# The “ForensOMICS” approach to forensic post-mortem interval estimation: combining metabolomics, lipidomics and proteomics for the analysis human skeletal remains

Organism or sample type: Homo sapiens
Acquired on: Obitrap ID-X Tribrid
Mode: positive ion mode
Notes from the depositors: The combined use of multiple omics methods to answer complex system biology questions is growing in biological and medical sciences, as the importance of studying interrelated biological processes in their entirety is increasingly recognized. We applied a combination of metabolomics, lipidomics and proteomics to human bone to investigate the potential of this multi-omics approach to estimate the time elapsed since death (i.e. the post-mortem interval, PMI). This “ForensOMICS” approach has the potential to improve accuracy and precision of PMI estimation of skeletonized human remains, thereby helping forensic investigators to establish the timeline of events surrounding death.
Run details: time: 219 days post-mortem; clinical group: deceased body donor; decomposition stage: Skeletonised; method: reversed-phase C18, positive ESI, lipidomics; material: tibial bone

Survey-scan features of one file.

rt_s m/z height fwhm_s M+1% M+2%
627 920.3087 1.8e5 3 - -
627 785.6900 1.6e5 5 - -
627 671.5752 2.6e5 6 57 -
627 429.3726 2.3e5 5 - -
627 711.5673 1.6e5 8 - -
628 534.3867 2.9e5 16 - -
628 706.6124 2.3e5 6 - -
628 804.6024 2.2e5 9 - -
628 487.3603 2.0e5 10 - -
628 688.6384 7.2e5 6 52 -
628 734.6440 7.0e5 6 59 24
628 898.7257 6.1e5 4 75 37
628 680.6541 3.6e5 5 - -
628 853.6689 3.6e5 3 54 -
628 887.6078 3.6e5 6 - -
628 864.7609 3.4e5 6 - -
628 766.7267 3.2e5 3 - -
628 623.5020 3.1e5 4 - -
628 679.5648 2.9e5 5 61 -
628 627.1012 2.9e5 20 75 -
628 607.7633 2.5e5 10 63 -
628 784.4981 2.3e5 6 - -
628 934.8017 2.2e5 7 - -
628 758.6668 2.2e5 4 - -
628 821.6452 2.0e5 6 - -
628 510.0328 1.9e5 37 - -
628 822.6445 1.8e5 3 - -
628 835.6187 1.8e5 7 - -
628 786.6943 1.7e5 5 - -
629 520.4872 2.6e5 4 - -
629 837.7188 2.2e5 5 - -
629 694.6796 1.7e5 4 - -
630 683.6156 2.4e5 7 - -
631 665.6052 4.0e5 6 - -
631 589.6024 2.3e5 6 - -
631 648.5787 8.1e5 7 27 -
631 682.6123 5.2e5 6 - -
631 716.6694 2.8e5 6 40 -
631 1134.8593 2.2e5 8 112 -
632 724.6589 3.3e5 7 71 -
